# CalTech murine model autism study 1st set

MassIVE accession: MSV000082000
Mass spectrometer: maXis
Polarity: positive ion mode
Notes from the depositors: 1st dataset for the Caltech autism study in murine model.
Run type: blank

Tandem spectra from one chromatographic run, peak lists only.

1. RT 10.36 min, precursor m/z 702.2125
M/Z = 149.045; 184.071; 223.063; 225.043; 281.051; 285.007; 297.079; 299.059; 300.062; 355.035; 355.067; 356.071; 359.025; 360.041; 371.098; 372.092; 429.084; 698.960
RelativeIntensity = 19; 53; 22; 41; 17; 26; 36; 41; 19; 16; 80; 18; 36; 18; 100; 30; 19; 21

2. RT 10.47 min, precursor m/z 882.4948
M/Z = 283.022; 284.006; 305.981; 306.983; 307.982; 341.307; 577.526; 578.510; 621.486; 625.519; 627.539; 756.561; 782.554; 793.487; 797.513; 844.002; 880.518; 882.501
RelativeIntensity = 35; 13; 100; 13; 11; 10; 8; 9; 9; 11; 29; 8; 8; 8; 9; 12; 8; 69

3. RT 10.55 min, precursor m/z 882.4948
M/Z = 164.989; 184.074; 283.022; 283.992; 305.980; 306.968; 307.982; 339.294; 577.515; 621.491; 625.506; 626.529; 627.528; 628.540; 793.474; 861.503; 880.518; 882.498
RelativeIntensity = 6; 10; 22; 8; 81; 9; 7; 7; 6; 9; 8; 10; 25; 7; 8; 9; 16; 100

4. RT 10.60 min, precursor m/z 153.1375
M/Z = 125.104; 153.139
RelativeIntensity = 7; 100

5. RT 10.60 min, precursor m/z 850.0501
M/Z = 146.982; 195.148; 257.800; 364.186; 504.348; 570.237; 578.523; 675.988; 761.585; 782.556; 782.625; 807.917; 807.996; 809.007; 834.468; 835.526; 846.979; 850.048
RelativeIntensity = 6; 6; 7; 8; 9; 9; 8; 6; 7; 21; 7; 9; 100; 18; 11; 6; 6; 26

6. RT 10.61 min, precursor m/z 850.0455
M/Z = 80.951; 163.017; 222.014; 303.985; 305.977; 353.061; 390.135; 478.333; 504.357; 537.208; 599.497; 723.505; 782.565; 783.570; 788.560; 808.000; 808.997; 850.052
RelativeIntensity = 7; 10; 7; 7; 9; 8; 14; 12; 13; 7; 14; 11; 12; 9; 9; 100; 12; 42

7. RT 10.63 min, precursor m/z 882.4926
M/Z = 184.073; 203.176; 247.910; 265.243; 283.018; 284.993; 289.987; 305.980; 306.980; 508.251; 577.515; 625.516; 627.531; 628.537; 756.538; 861.516; 880.487; 882.500
RelativeIntensity = 13; 8; 8; 7; 20; 8; 8; 72; 16; 8; 17; 26; 40; 12; 11; 18; 14; 100

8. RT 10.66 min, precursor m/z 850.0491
M/Z = 146.981; 184.073; 268.006; 451.961; 478.332; 504.354; 599.505; 651.542; 675.983; 724.495; 761.601; 783.577; 807.927; 807.997; 808.997; 836.483; 847.440; 850.061
RelativeIntensity = 23; 29; 10; 11; 18; 12; 14; 9; 17; 14; 12; 11; 10; 100; 18; 10; 10; 31

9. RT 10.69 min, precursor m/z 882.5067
M/Z = 149.131; 203.183; 269.227; 283.015; 289.990; 303.986; 305.979; 306.983; 339.296; 341.302; 599.504; 625.513; 627.539; 628.538; 783.578; 794.473; 880.521; 882.496
RelativeIntensity = 8; 8; 8; 16; 10; 9; 82; 13; 10; 11; 9; 21; 24; 10; 11; 13; 10; 100

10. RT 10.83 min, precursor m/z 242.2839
M/Z = 143.956; 242.283
RelativeIntensity = 9; 100

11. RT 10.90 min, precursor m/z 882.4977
M/Z = 172.124; 246.905; 269.224; 283.017; 305.980; 306.980; 339.287; 341.318; 504.354; 513.256; 625.519; 626.193; 626.521; 627.533; 864.526; 879.461; 880.498; 882.500
RelativeIntensity = 9; 7; 7; 23; 100; 24; 11; 14; 7; 6; 44; 8; 23; 67; 8; 7; 8; 70

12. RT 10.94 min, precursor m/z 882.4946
M/Z = 110.105; 253.995; 269.229; 283.016; 303.984; 305.980; 306.983; 308.003; 339.290; 341.306; 623.485; 625.523; 626.521; 627.545; 697.465; 762.563; 880.502; 882.490
RelativeIntensity = 8; 8; 7; 29; 8; 84; 16; 8; 8; 11; 7; 24; 9; 30; 8; 7; 11; 100

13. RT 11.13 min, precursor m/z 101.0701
M/Z = 98.008; 101.070
RelativeIntensity = 7; 100

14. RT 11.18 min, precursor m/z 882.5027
M/Z = 283.019; 295.985; 305.977; 306.982; 339.290; 446.711; 504.351; 537.119; 625.512; 626.523; 627.373; 627.533; 756.578; 797.520; 854.832; 879.558; 880.513; 882.500
RelativeIntensity = 21; 7; 100; 8; 11; 7; 8; 7; 16; 7; 7; 36; 15; 9; 7; 10; 10; 61

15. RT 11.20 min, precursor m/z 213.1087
M/Z = 111.080; 130.065; 130.088; 153.114; 170.187; 213.108
RelativeIntensity = 20; 10; 100; 9; 7; 65

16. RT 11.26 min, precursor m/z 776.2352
M/Z = 87.045; 184.073; 223.065; 225.039; 281.050; 285.011; 297.082; 299.063; 301.058; 355.071; 356.069; 359.034; 371.101; 372.101; 373.090; 429.089; 445.121; 446.133
RelativeIntensity = 14; 28; 33; 28; 18; 20; 22; 45; 14; 55; 20; 23; 100; 44; 23; 21; 32; 18

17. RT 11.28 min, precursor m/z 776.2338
M/Z = 167.058; 184.070; 223.068; 225.040; 281.050; 285.010; 297.081; 299.059; 300.060; 355.069; 356.071; 359.031; 371.099; 372.100; 429.090; 445.114; 503.103; 776.234
RelativeIntensity = 21; 22; 22; 22; 30; 22; 24; 60; 44; 100; 25; 32; 77; 29; 27; 32; 23; 22

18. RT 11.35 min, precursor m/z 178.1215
M/Z = 80.947; 119.049; 120.052; 153.936; 178.120
RelativeIntensity = 5; 32; 14; 3; 100

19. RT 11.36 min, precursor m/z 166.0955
M/Z = 120.079; 124.059; 124.087; 141.997; 166.098
RelativeIntensity = 20; 5; 46; 7; 100

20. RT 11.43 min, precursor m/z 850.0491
M/Z = 146.986; 175.985; 184.071; 259.974; 305.972; 359.956; 372.993; 451.957; 599.498; 605.550; 651.541; 675.975; 782.548; 792.598; 808.001; 809.005; 847.557; 850.040
RelativeIntensity = 12; 10; 13; 9; 16; 10; 10; 13; 12; 11; 22; 12; 16; 11; 100; 25; 13; 38

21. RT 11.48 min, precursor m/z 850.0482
M/Z = 102.088; 317.956; 438.201; 504.357; 506.494; 514.665; 577.540; 583.977; 651.530; 666.583; 707.581; 723.504; 782.565; 795.728; 808.003; 808.999; 846.574; 850.036
RelativeIntensity = 10; 10; 11; 11; 15; 12; 10; 16; 22; 10; 11; 18; 17; 11; 100; 24; 10; 61

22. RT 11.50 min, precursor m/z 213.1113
M/Z = 97.098; 111.116; 130.086; 131.091; 132.086; 155.073; 170.070; 187.123; 213.111
RelativeIntensity = 12; 10; 100; 12; 14; 9; 13; 11; 63

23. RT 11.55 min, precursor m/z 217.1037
M/Z = 107.968; 133.930; 135.073; 136.921; 176.948; 194.982; 217.102
RelativeIntensity = 8; 21; 12; 7; 4; 7; 100

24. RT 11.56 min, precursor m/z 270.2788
M/Z = 85.102; 99.043; 111.118; 135.004; 143.070; 147.088; 174.103; 187.982; 230.120; 260.991; 268.269; 270.282
RelativeIntensity = 8; 9; 9; 7; 9; 11; 7; 9; 8; 12; 9; 100

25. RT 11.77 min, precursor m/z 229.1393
M/Z = 80.947; 82.943; 90.979; 114.051; 120.975; 121.975; 127.967; 142.988; 162.903; 163.969; 165.969; 167.067; 181.972; 184.900; 186.972; 189.118; 203.132; 229.141
RelativeIntensity = 7; 8; 12; 7; 8; 7; 8; 10; 9; 11; 9; 7; 5; 12; 5; 9; 6; 100

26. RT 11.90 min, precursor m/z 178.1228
M/Z = 119.049; 150.095; 153.940; 178.124
RelativeIntensity = 18; 9; 8; 100

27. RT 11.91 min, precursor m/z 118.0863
M/Z = 94.942; 100.075; 118.088
RelativeIntensity = 3; 7; 100

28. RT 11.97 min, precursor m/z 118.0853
M/Z = 116.970; 117.959; 117.984; 118.085
RelativeIntensity = 16; 28; 9; 100

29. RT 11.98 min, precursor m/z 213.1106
M/Z = 129.046; 130.084; 131.092; 170.191; 172.069; 172.952; 173.072; 213.109
RelativeIntensity = 8; 50; 9; 9; 7; 7; 9; 100

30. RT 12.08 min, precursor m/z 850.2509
M/Z = 223.065; 224.064; 225.041; 281.047; 285.008; 299.063; 300.062; 355.067; 356.066; 357.067; 359.030; 371.102; 372.097; 373.087; 429.092; 445.113; 808.005; 850.263
RelativeIntensity = 53; 17; 34; 23; 21; 38; 16; 100; 24; 30; 35; 87; 14; 15; 25; 30; 58; 22

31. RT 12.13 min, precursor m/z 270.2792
M/Z = 86.108; 111.120; 155.044; 173.090; 189.114; 226.246; 233.075; 268.253; 270.282
RelativeIntensity = 7; 8; 9; 8; 6; 7; 9; 10; 100

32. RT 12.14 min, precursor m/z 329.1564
M/Z = 98.986; 121.060; 125.098; 135.000; 136.976; 149.060; 183.058; 205.070; 207.005; 207.122; 222.868; 244.881; 245.878; 263.889; 264.890; 327.178; 327.213; 329.157
RelativeIntensity = 11; 12; 9; 20; 11; 11; 12; 14; 10; 12; 21; 10; 12; 10; 10; 19; 9; 100

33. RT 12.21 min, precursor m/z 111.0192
M/Z = 79.001; 88.004; 96.010; 97.009; 98.008; 100.014; 106.012; 109.021
RelativeIntensity = 64; 67; 58; 100; 45; 65; 42; 60

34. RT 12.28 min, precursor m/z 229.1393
M/Z = 90.977; 125.071; 144.000; 163.962; 165.968; 172.102; 186.984; 213.115; 229.140
RelativeIntensity = 12; 10; 8; 22; 16; 11; 8; 15; 100

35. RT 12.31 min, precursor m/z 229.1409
M/Z = 90.979; 129.970; 151.107; 163.973; 165.077; 165.964; 169.122; 170.113; 182.976; 186.986; 211.122; 213.117; 229.142
RelativeIntensity = 7; 5; 8; 11; 6; 5; 3; 7; 9; 11; 9; 7; 100

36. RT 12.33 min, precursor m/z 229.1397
M/Z = 87.973; 119.975; 145.954; 147.085; 148.157; 158.961; 163.964; 169.989; 171.061; 171.081; 171.978; 184.880; 186.984; 190.976; 210.112; 211.122; 229.141
RelativeIntensity = 7; 9; 18; 5; 4; 6; 15; 8; 7; 6; 8; 8; 13; 6; 5; 15; 100

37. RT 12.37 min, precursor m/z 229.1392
M/Z = 116.970; 128.962; 145.953; 148.070; 155.973; 163.950; 186.024; 190.041; 214.134; 229.138
RelativeIntensity = 7; 12; 6; 8; 7; 6; 6; 8; 9; 100

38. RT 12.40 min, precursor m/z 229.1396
M/Z = 108.057; 110.081; 119.975; 135.972; 142.977; 145.957; 147.056; 153.054; 161.968; 163.960; 164.965; 169.922; 169.980; 181.976; 186.979; 188.982; 211.123; 229.140
RelativeIntensity = 6; 5; 9; 6; 5; 4; 4; 8; 5; 7; 6; 5; 5; 5; 13; 7; 6; 100

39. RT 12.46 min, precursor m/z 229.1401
M/Z = 83.085; 95.084; 118.964; 124.083; 139.988; 143.153; 163.965; 173.093; 181.082; 184.887; 185.916; 186.966; 186.984; 203.127; 213.151; 229.140
RelativeIntensity = 6; 7; 7; 8; 5; 7; 9; 7; 6; 5; 10; 3; 5; 6; 7; 100

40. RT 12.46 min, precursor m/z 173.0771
M/Z = 100.040; 126.134; 132.004; 133.931; 134.072; 135.086; 151.935; 154.154; 173.077
RelativeIntensity = 7; 9; 5; 7; 8; 6; 11; 10; 100

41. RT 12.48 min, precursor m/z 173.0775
M/Z = 82.875; 100.107; 130.050; 133.918; 148.996; 173.076
RelativeIntensity = 5; 10; 9; 10; 9; 100

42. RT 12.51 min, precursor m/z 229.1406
M/Z = 121.969; 138.907; 145.955; 148.085; 149.092; 154.142; 161.957; 164.972; 172.114; 173.071; 181.977; 183.971; 186.982; 188.115; 204.996; 211.127; 222.971; 229.141
RelativeIntensity = 3; 3; 3; 3; 3; 3; 5; 4; 3; 4; 3; 4; 24; 4; 5; 5; 3; 100

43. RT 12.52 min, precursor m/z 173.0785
M/Z = 132.105; 151.937; 173.078
RelativeIntensity = 17; 13; 100

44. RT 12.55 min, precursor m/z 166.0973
M/Z = 80.948; 83.062; 107.063; 120.079; 124.085; 125.082; 125.104; 148.086; 149.015; 166.095
RelativeIntensity = 6; 22; 9; 8; 15; 8; 6; 8; 6; 100

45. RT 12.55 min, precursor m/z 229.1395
M/Z = 80.946; 118.971; 120.961; 130.083; 132.068; 148.087; 177.126; 183.984; 186.986; 188.980; 211.124; 229.142
RelativeIntensity = 9; 8; 8; 12; 12; 9; 10; 11; 11; 6; 5; 100

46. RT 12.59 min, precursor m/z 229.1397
M/Z = 80.948; 99.055; 141.982; 160.992; 167.064; 169.105; 169.980; 184.884; 186.982; 206.033; 229.140
RelativeIntensity = 8; 6; 5; 5; 5; 5; 6; 17; 7; 4; 100

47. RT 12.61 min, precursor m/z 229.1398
M/Z = 130.081; 143.979; 147.953; 148.085; 149.099; 157.994; 167.106; 168.064; 173.074; 184.906; 187.897; 189.115; 211.127; 213.111; 229.142
RelativeIntensity = 7; 5; 5; 5; 7; 7; 6; 4; 8; 9; 9; 7; 16; 6; 100

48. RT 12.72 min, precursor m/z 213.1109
M/Z = 113.070; 130.085; 131.924; 132.129; 138.826; 153.069; 158.073; 169.091; 177.128; 213.111
RelativeIntensity = 11; 100; 8; 6; 13; 11; 7; 11; 11; 96

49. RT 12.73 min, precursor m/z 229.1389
M/Z = 119.975; 149.074; 150.067; 158.098; 167.059; 169.188; 182.979; 185.091; 186.979; 188.990; 205.995; 211.128; 213.105; 229.139
RelativeIntensity = 13; 12; 8; 8; 8; 7; 8; 9; 13; 7; 8; 22; 11; 100

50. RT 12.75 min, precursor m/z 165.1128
M/Z = 96.915; 119.976; 121.972; 124.086; 125.081; 147.093; 148.086
RelativeIntensity = 23; 48; 40; 100; 28; 25; 75

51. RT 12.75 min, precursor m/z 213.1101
M/Z = 83.084; 86.093; 129.047; 130.085; 132.090; 149.940; 171.090; 171.189; 173.089; 186.090; 195.128
RelativeIntensity = 15; 12; 11; 100; 11; 11; 6; 5; 21; 9; 8

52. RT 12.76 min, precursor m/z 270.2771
M/Z = 80.948; 83.084; 85.104; 123.041; 128.931; 134.997; 176.065; 184.890; 187.117; 229.174; 248.992; 267.916; 270.274
RelativeIntensity = 9; 11; 11; 7; 11; 10; 15; 9; 5; 10; 7; 7; 100

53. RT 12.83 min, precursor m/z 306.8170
M/Z = 80.947; 82.947; 86.911; 118.970; 138.905; 156.897; 159.085; 188.112; 239.122; 240.124; 249.032; 264.892; 268.058; 305.155; 305.303
RelativeIntensity = 100; 14; 5; 12; 31; 9; 7; 8; 7; 10; 13; 12; 9; 48; 25

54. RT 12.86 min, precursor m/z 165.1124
M/Z = 83.058; 121.077; 124.085; 128.061; 148.083; 165.111
RelativeIntensity = 7; 10; 12; 8; 23; 100

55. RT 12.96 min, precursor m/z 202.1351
M/Z = 80.949; 82.944; 120.035; 120.057; 144.970; 160.983; 177.956; 177.982; 179.961; 179.982; 182.961; 197.982; 202.138
RelativeIntensity = 13; 22; 15; 100; 16; 11; 9; 10; 8; 10; 8; 11; 76

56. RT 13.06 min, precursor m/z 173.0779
M/Z = 87.044; 106.949; 131.080; 133.930; 146.084; 173.080
RelativeIntensity = 8; 7; 8; 17; 6; 100

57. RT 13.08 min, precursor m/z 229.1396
M/Z = 80.950; 90.979; 129.969; 131.048; 131.068; 137.986; 141.980; 145.959; 162.024; 163.957; 164.961; 172.093; 172.975; 189.117; 206.996; 212.129; 213.121; 229.139
RelativeIntensity = 8; 7; 6; 4; 4; 4; 4; 7; 6; 5; 5; 6; 5; 6; 8; 7; 4; 100

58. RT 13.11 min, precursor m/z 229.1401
M/Z = 117.956; 119.975; 145.929; 146.951; 148.088; 149.086; 162.999; 163.970; 186.987; 204.988; 210.987; 229.139
RelativeIntensity = 4; 8; 6; 4; 7; 6; 5; 12; 12; 6; 6; 100

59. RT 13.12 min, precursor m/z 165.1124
M/Z = 80.947; 83.059; 84.080; 119.975; 124.083; 147.091; 147.953; 148.087; 165.111
RelativeIntensity = 15; 32; 9; 9; 28; 11; 6; 18; 100

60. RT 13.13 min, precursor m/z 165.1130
M/Z = 82.944; 91.971; 120.077; 124.088; 125.085; 137.980; 148.085; 149.088; 165.111
RelativeIntensity = 8; 9; 6; 16; 24; 6; 17; 7; 100

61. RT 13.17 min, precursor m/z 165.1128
M/Z = 80.948; 115.104; 119.978; 121.088; 124.081; 125.077; 134.071; 148.088; 162.984; 165.111
RelativeIntensity = 8; 4; 6; 8; 22; 7; 8; 24; 7; 100

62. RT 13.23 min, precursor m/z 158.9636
M/Z = 90.976; 147.959; 158.961
RelativeIntensity = 100; 6; 10

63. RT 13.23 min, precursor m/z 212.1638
M/Z = 83.085; 130.087; 134.085; 153.165; 212.161
RelativeIntensity = 8; 100; 4; 10; 87

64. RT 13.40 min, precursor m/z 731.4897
M/Z = 184.072; 365.300; 383.145; 551.327; 607.386; 608.388; 610.608; 650.089; 663.451; 685.434; 686.437; 687.441; 688.445; 727.473; 727.860; 727.962; 728.479; 731.489
RelativeIntensity = 22; 3; 3; 6; 3; 3; 3; 3; 3; 6; 70; 100; 17; 3; 3; 11; 9; 24

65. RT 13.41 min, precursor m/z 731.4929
M/Z = 184.073; 439.216; 564.743; 599.130; 607.385; 664.444; 670.616; 685.438; 686.436; 687.364; 687.443; 688.438; 688.489; 689.448; 727.458; 727.978; 728.477; 731.492
RelativeIntensity = 10; 3; 2; 2; 5; 4; 3; 5; 56; 2; 100; 7; 3; 4; 4; 7; 6; 20

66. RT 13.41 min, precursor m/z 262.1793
M/Z = 82.945; 93.067; 122.059; 135.007; 149.058; 162.088; 165.088; 179.120; 187.984; 189.095; 194.011; 194.865; 205.120; 219.122; 229.121; 243.884; 262.176
RelativeIntensity = 5; 7; 4; 5; 4; 5; 4; 6; 4; 6; 4; 4; 6; 4; 4; 4; 100

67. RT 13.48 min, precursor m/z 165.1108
M/Z = 80.948; 119.967; 123.086; 124.087; 125.065; 125.086; 128.959; 129.964; 146.910; 149.085; 165.112
RelativeIntensity = 13; 9; 6; 28; 6; 10; 5; 9; 9; 12; 100

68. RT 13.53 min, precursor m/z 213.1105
M/Z = 130.086; 131.089; 145.075; 149.943; 155.070; 170.193; 172.085; 173.090; 196.117; 197.086; 200.098; 213.111
RelativeIntensity = 93; 12; 9; 4; 5; 9; 6; 5; 6; 6; 4; 100

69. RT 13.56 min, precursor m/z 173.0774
M/Z = 87.048; 104.992; 130.061; 134.055; 148.971; 149.942; 173.077
RelativeIntensity = 11; 5; 5; 6; 5; 4; 100

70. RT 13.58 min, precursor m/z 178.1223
M/Z = 91.052; 119.050; 122.057; 136.073; 178.124
RelativeIntensity = 27; 30; 10; 8; 100

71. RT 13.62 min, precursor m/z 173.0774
M/Z = 149.941; 173.078
RelativeIntensity = 18; 100

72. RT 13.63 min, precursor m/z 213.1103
M/Z = 130.086; 131.087; 136.023; 170.188; 196.112; 213.111
RelativeIntensity = 100; 14; 10; 17; 6; 74

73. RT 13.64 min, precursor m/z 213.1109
M/Z = 83.084; 129.046; 130.085; 130.118; 145.031; 150.071; 169.073; 170.189; 171.078; 171.194; 173.097; 184.074; 213.111
RelativeIntensity = 14; 8; 100; 9; 7; 7; 9; 7; 5; 9; 8; 9; 89

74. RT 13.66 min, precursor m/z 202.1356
M/Z = 80.948; 102.092; 120.057; 121.058; 131.975; 135.988; 159.968; 161.965; 162.905; 177.972; 178.146; 184.985; 202.133
RelativeIntensity = 19; 12; 100; 8; 10; 8; 9; 12; 7; 8; 8; 8; 69
